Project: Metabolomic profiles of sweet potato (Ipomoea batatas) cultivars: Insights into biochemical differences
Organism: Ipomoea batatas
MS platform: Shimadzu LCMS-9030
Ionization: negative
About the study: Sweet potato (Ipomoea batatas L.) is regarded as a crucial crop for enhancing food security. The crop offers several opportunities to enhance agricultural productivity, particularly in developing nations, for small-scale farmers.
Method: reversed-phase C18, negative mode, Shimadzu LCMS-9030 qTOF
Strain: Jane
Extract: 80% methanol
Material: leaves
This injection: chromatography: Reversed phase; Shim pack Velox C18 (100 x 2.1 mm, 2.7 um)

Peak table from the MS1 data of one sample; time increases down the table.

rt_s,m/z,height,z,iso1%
225,538.1059,1.3e3,-,-
226,985.2141,4.1e3,1,49
226,819.2190,3.7e3,1,72
226,529.1011,1.6e3,-,-
226,346.0703,1.4e3,-,-
226,676.1392,1.2e3,-,-
226,427.1825,2.3e3,-,-
226,941.2409,1.8e3,1,66
226,694.2814,1.7e3,1,33
226,873.1914,3.1e3,-,-
226,597.1017,2.4e3,-,-
226,824.2463,1.7e3,-,-
226,516.9566,1.6e3,-,-
226,513.0362,1.5e3,-,-
226,511.0862,1.1e3,-,-
227,516.3136,3.5e3,-,-
227,516.5290,2.6e3,-,-
227,738.1701,2.5e3,-,-
227,516.4449,1.8e3,-,-
227,515.7834,4.0e3,-,-
227,516.7740,3.8e3,-,-
227,516.5560,3.5e3,1,54
227,257.0562,2.8e3,-,-
227,517.7311,1.8e3,-,-
227,874.1946,1.4e3,-,-
227,884.2345,1.3e3,-,-
227,516.5871,3.7e3,2,70
227,516.2108,2.3e3,-,-
227,517.7844,1.3e3,1,42
227,694.2635,1.2e3,-,-
227,517.3415,1.1e3,-,-
227,516.0171,4.5e3,1,46
227,515.8348,4.5e3,-,-
227,516.0466,4.3e3,-,-
227,515.8849,4.2e3,-,-
227,516.7172,3.9e3,-,-
227,353.0072,3.8e3,-,-
227,515.9951,3.7e3,-,-
227,516.3666,3.4e3,-,-
227,335.0775,2.4e3,1,26
227,517.7597,1.6e3,-,-
228,516.6148,3.7e3,1,50
228,516.6917,3.4e3,-,-
228,515.5335,3.3e3,-,-
228,516.8053,3.0e3,-,-
228,516.6638,4.3e3,1,51
228,516.0781,3.0e3,-,-
228,516.8409,3.0e3,-,-
228,516.9038,1.7e3,-,-
228,615.0957,1.3e3,-,-
228,517.8093,1.3e3,-,-
228,516.7435,3.6e3,-,-
228,517.5145,2.2e3,-,-
228,179.0349,1.9e3,-,-
228,821.1080,1.5e3,1,46
228,517.4822,1.3e3,-,-
229,516.3955,3.4e3,-,-
229,516.8743,1.9e3,-,-
229,518.2143,1.6e3,-,-
229,515.5691,4.0e3,-,-
229,517.6444,2.0e3,-,-
229,516.4732,3.6e3,-,-
229,516.3432,3.5e3,-,-
229,515.9131,3.4e3,-,-
229,516.5025,3.2e3,-,-
229,628.0531,2.2e3,-,-
230,515.4862,4.3e3,-,-
230,983.2875,2.5e3,1,57
230,927.2610,1.2e3,-,-
230,805.2044,3.8e3,1,53
230,629.0507,1.2e3,-,-
230,923.2284,1.1e3,-,-
230,847.2495,1.7e3,-,-
230,301.0357,3.6e3,1,16
230,519.2427,1.8e3,-,-
231,515.8599,3.1e3,-,-
231,739.1884,2.7e3,-,-
231,696.1602,2.7e3,-,-
231,693.3210,1.4e3,1,71
231,514.8954,1.3e3,-,-
231,517.3716,1.1e3,-,-
231,693.3027,3.0e3,1,53
231,693.2821,2.8e3,-,-
231,467.1599,2.6e3,1,25
231,814.2221,3.1e3,-,-
231,491.1204,2.7e3,1,29
231,661.1612,1.8e3,-,-
231,841.2587,1.2e3,-,-
232,469.1748,4.4e3,-,-
232,291.0909,3.3e3,-,-
232,417.0836,1.4e3,-,-
232,853.1852,1.3e3,1,50
232,565.2500,1.2e3,-,-
232,678.1848,3.8e3,1,41
232,515.3635,1.6e3,-,-
232,744.1666,1.5e3,-,-
232,907.1983,1.2e3,-,-
232,382.9925,1.2e3,-,-
232,488.1288,1.1e3,-,-
232,823.2395,3.2e3,1,46
232,985.3005,2.6e3,1,58
232,725.1736,2.4e3,-,-
232,433.2083,2.2e3,-,-
232,337.0571,2.1e3,-,-
232,979.2181,1.8e3,-,-
232,735.1582,3.7e3,-,-
232,407.0548,3.0e3,-,-
232,893.2183,2.9e3,1,45
232,815.2141,2.4e3,-,-
232,678.1571,1.8e3,-,-
232,262.1117,1.6e3,-,-
232,536.1138,1.3e3,-,-
232,771.1779,1.1e3,-,-
233,743.1643,3.0e3,-,-
233,993.2328,2.4e3,1,61
233,602.2470,2.2e3,1,31
233,439.0894,2.2e3,-,-
233,985.2477,1.8e3,-,-
233,805.0770,1.7e3,-,-
233,694.2781,1.5e3,-,-
233,783.1807,1.4e3,-,-
233,515.5491,1.4e3,-,-
233,403.1612,1.2e3,-,-
233,469.0497,2.6e3,1,33
233,897.2189,1.6e3,-,-
233,903.2028,1.5e3,1,64
233,470.1779,1.2e3,-,-
233,980.2187,1.1e3,-,-
233,983.1216,3.6e3,1,48
233,605.1364,1.1e3,-,-
233,973.2065,4.1e3,1,59
233,173.0455,1.7e3,-,-
233,729.1477,1.7e3,-,-
233,955.2189,1.4e3,-,-
233,908.2292,1.3e3,-,-
233,900.2255,1.2e3,-,-
233,755.1842,1.4e3,-,-
233,895.2037,1.2e3,-,-
234,513.1628,2.5e3,1,38
234,135.0447,2.2e3,-,-
234,699.0960,2.0e3,1,34
234,874.1935,1.9e3,-,-
234,909.2215,1.3e3,-,-
234,901.2191,2.2e3,-,-
234,899.2258,1.9e3,-,-
234,602.2851,1.1e3,-,-
234,368.1090,1.1e3,-,-
234,780.1675,3.4e3,-,-
234,604.1294,2.7e3,-,-
234,515.2837,2.6e3,-,-
234,339.1091,2.5e3,-,-
234,549.0897,2.5e3,-,-
234,396.1026,1.6e3,-,-
234,872.1869,1.4e3,-,-
234,585.2226,1.7e3,-,-
234,969.3080,1.2e3,-,-
234,769.1991,1.2e3,-,-
234,864.1762,1.2e3,-,-
235,805.1686,2.6e3,1,56
235,945.2722,1.5e3,-,-
235,693.2974,1.4e3,-,-
235,517.5584,1.1e3,-,-
235,922.6868,1.1e3,-,-
235,627.1100,1.1e3,-,-
235,821.1070,1.6e3,1,41
235,781.1578,1.5e3,-,-
235,461.2407,1.2e3,-,-
235,955.1889,1.6e3,-,-
235,607.1311,1.6e3,-,-
235,619.1689,1.2e3,-,-
235,463.2556,4.3e3,1,31
235,933.3059,1.6e3,-,-
235,509.0878,1.4e3,-,-
235,951.2254,1.4e3,1,73
236,937.2117,2.7e3,1,46
236,405.5560,2.1e3,-,-
236,922.4263,1.6e3,-,-
236,870.2007,1.5e3,-,-
236,479.2499,1.3e3,-,-
236,935.2311,3.3e3,1,60
236,515.4979,1.6e3,-,-
236,543.1183,1.6e3,-,-
236,515.3494,1.5e3,-,-
236,225.0227,1.4e3,-,-
236,516.6370,1.2e3,-,-
236,405.4579,1.1e3,-,-
236,516.2523,4.2e3,-,-
236,767.1845,4.0e3,1,48
236,421.0352,3.3e3,-,-
236,406.2134,2.0e3,-,-
236,405.6163,1.8e3,-,-
236,895.1429,1.6e3,-,-
236,649.3073,1.4e3,-,-
236,406.3604,1.1e3,-,-
236,406.5817,1.1e3,-,-
236,503.1206,2.4e3,-,-
236,863.1699,1.9e3,-,-
236,516.2229,1.7e3,-,-
236,999.2430,1.5e3,-,-
236,515.4332,1.2e3,-,-
